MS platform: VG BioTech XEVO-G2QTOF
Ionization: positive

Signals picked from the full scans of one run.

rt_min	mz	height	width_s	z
9.56	158.003	1.5e2	3	-
9.56	653.263	1.9e2	5	-
9.56	283.262	1.8e2	2	-
9.57	128.106	2.0e2	2	-
9.58	130.049	2.1e2	11	-
9.58	163.041	2.0e2	4	-
9.59	184.984	7.2e2	6	-
9.59	151.034	1.8e2	2	-
9.59	171.147	1.4e2	2	-
9.60	91.504	2.1e2	5	-
9.60	590.272	1.4e2	2	-
9.60	186.983	2.8e2	3	-
9.60	281.252	1.7e2	3	-
9.60	160.098	1.7e2	2	-
9.60	132.528	1.3e2	1	-
9.60	106.086	1.3e2	5	-
9.61	113.016	3.4e2	2	-
9.61	176.092	1.4e2	2	-
9.62	90.506	6.0e2	2	-
9.62	297.246	1.4e2	3	-
9.62	256.916	1.3e2	2	-
9.62	188.957	2.0e2	3	-
9.62	381.074	1.4e2	2	-
9.62	91.507	1.4e2	3	-
9.63	94.045	1.3e2	9	-
9.63	110.019	2.8e2	2	-
9.63	223.990	2.0e2	7	-
9.63	226.182	1.5e2	9	-
9.64	140.993	2.4e2	2	-
9.64	151.035	1.8e2	2	-
9.64	112.518	4.4e2	1	-
9.64	255.231	3.2e2	6	-
9.64	223.984	1.8e2	2	-
9.65	355.410	1.7e2	2	-
9.66	130.050	1.4e2	2	-
9.66	281.247	1.4e2	2	-
9.66	158.959	2.2e2	1	-
9.67	158.001	2.1e2	1	-
9.67	381.076	2.1e2	2	-
9.67	226.178	1.9e2	3	-
9.67	225.166	1.6e2	3	-
9.67	153.127	1.3e2	3	-
9.67	190.958	2.2e2	4	-
9.68	147.929	2.1e2	3	-
9.70	163.038	2.5e2	9	-
9.70	110.019	2.1e2	3	-
9.71	381.085	1.4e2	1	-
9.71	184.983	6.0e2	2	-
9.71	131.532	1.8e2	4	-
9.72	279.236	2.5e2	4	-
9.72	91.503	2.4e2	2	-
9.72	354.399	1.4e2	3	-
9.72	203.174	1.5e2	2	-
9.72	143.959	1.4e2	2	-
9.73	255.228	2.8e2	3	-
9.73	141.982	2.6e2	8	-
9.73	158.960	1.9e2	3	-
9.73	156.987	1.4e2	5	-
9.73	284.911	1.8e2	2	-
9.73	90.510	1.7e2	3	-
9.73	141.986	1.5e2	2	-
9.74	151.033	2.0e2	2	-
9.74	121.064	1.8e2	3	-
9.74	297.238	1.3e2	3	-
9.75	130.052	2.5e2	2	-
9.75	160.098	1.8e2	4	-
9.75	188.960	1.3e2	3	-
9.75	169.084	2.6e2	2	-
9.75	354.418	1.9e2	2	-
9.77	160.094	1.8e2	3	-
9.78	94.047	1.8e2	1	-
9.78	279.232	2.4e2	10	-
9.78	147.929	1.6e2	2	-
9.79	163.040	2.3e2	5	-
9.79	110.018	2.1e2	2	-
9.79	143.957	2.0e2	1	-
9.79	156.994	1.7e2	2	-
9.79	226.177	1.4e2	2	-
9.79	156.989	1.9e2	6	-
9.79	608.291	1.5e2	3	-
9.79	106.085	1.5e2	3	-
9.80	90.503	5.3e2	1	-
9.80	454.291	4.7e2	3	-
9.80	225.166	2.7e2	1	-
9.80	141.986	2.3e2	1	-
9.80	182.961	2.0e2	3	-
9.80	190.953	2.0e2	3	-
9.80	101.070	1.6e2	2	-
9.80	381.079	1.5e2	8	-
9.80	91.507	2.0e2	4	-
9.81	608.297	1.6e2	3	-
9.81	281.251	1.5e2	2	-
9.81	277.179	1.7e2	2	-
9.82	188.959	1.5e2	2	-
9.82	284.911	1.5e2	2	-
9.82	91.500	2.4e2	3	-
9.82	225.170	2.3e2	5	-
9.83	112.517	2.8e2	2	-
9.83	110.022	2.2e2	1	-
9.83	151.037	1.3e2	4	-
9.83	281.243	2.0e2	5	-
9.84	496.342	8.1e2	6	1
9.84	399.257	1.7e2	1	-
9.84	497.339	2.5e2	4	-
9.84	113.018	2.2e2	3	-
9.84	188.953	1.8e2	4	-
9.87	113.099	1.7e2	5	-
9.87	188.956	1.6e2	6	-
9.87	94.045	1.5e2	6	-
9.88	255.233	3.6e2	6	1
9.88	186.981	3.1e2	5	-
9.88	176.091	1.8e2	6	-
9.88	337.274	1.4e2	3	-
9.88	128.106	2.1e2	14	-
9.88	281.248	1.8e2	3	-
9.88	608.284	1.6e2	5	-
9.88	283.271	1.5e2	3	-
9.88	151.033	1.4e2	1	-
9.89	523.352	2.0e2	3	-
9.89	158.115	1.7e2	2	-
9.89	113.016	2.9e2	9	-
9.89	153.126	1.6e2	1	-
9.90	169.088	2.6e2	2	-
9.90	687.260	2.1e2	5	-
9.90	354.410	1.7e2	2	-
9.90	190.957	1.5e2	5	-
9.90	283.266	1.7e2	2	-
9.90	140.991	1.4e2	2	-
9.90	522.364	6.0e2	2	-
9.90	225.163	1.6e2	1	-
9.91	522.355	8.1e2	3	-
9.92	112.517	3.1e2	2	-
9.92	158.963	1.7e2	5	-
9.92	297.243	1.4e2	1	-
9.92	149.928	1.3e2	2	-
9.92	223.986	1.9e2	3	-
9.92	91.499	2.1e2	3	-
9.93	130.049	1.9e2	6	-
9.93	109.520	1.6e2	2	-
9.93	90.508	2.7e2	3	-
9.93	163.036	2.0e2	2	-
9.93	156.991	2.0e2	4	-
9.93	225.167	1.9e2	2	-
9.93	148.058	1.7e2	3	-
9.93	160.096	1.6e2	2	-
9.94	94.043	1.7e2	3	-
9.94	608.297	1.6e2	2	-
9.94	186.978	3.3e2	1	-
9.94	190.957	1.6e2	2	-
9.95	131.532	2.0e2	4	-
9.95	163.041	1.7e2	3	-
9.95	281.250	1.4e2	2	-
9.96	140.991	1.6e2	1	-
9.96	90.505	5.1e2	6	-
9.96	226.183	1.6e2	3	-
9.96	153.127	1.5e2	2	-
9.96	148.062	1.6e2	2	-
9.96	171.146	1.6e2	2	-
9.96	113.013	1.5e2	3	-
9.97	439.279	1.5e2	2	-
9.97	121.065	1.4e2	5	-
9.97	279.224	2.0e2	2	-
9.97	101.068	1.5e2	3	-
9.97	158.002	1.3e2	2	-
9.98	421.274	2.7e2	3	-
9.98	283.268	1.7e2	3	-
9.98	147.931	1.6e2	2	-
9.98	484.345	2.0e2	2	-
9.98	169.086	1.8e2	4	-
9.98	223.994	1.8e2	2	-
9.99	113.019	2.3e2	2	-
9.99	163.036	1.4e2	2	-
9.99	608.291	1.4e2	5	-
9.99	113.099	1.3e2	2	-
9.99	91.503	2.0e2	6	-
9.99	128.107	1.8e2	4	-
10.00	421.269	3.2e2	1	-
10.00	279.236	2.3e2	1	-
10.00	158.960	1.5e2	5	-
10.01	112.516	2.3e2	2	-
10.01	182.960	2.0e2	3	-
10.01	225.169	1.8e2	5	-
10.01	148.058	1.5e2	2	-
10.01	90.503	3.7e2	1	-
10.01	279.230	1.9e2	4	-
10.01	153.125	1.4e2	8	-
10.01	699.255	1.3e2	4	-
10.02	643.235	7.3e2	3	1
10.02	255.234	2.6e2	2	-
10.02	622.271	2.3e2	4	-
10.02	283.262	2.3e2	5	-
10.02	653.250	2.2e2	3	-
10.02	669.265	3.5e2	4	-
10.02	644.250	3.1e2	3	-
10.02	659.207	3.0e2	4	-
10.02	685.264	2.4e2	3	-
10.02	156.989	2.3e2	3	-
10.02	642.220	2.2e2	3	-
10.02	188.956	1.8e2	4	-
10.05	675.228	7.3e2	4	1
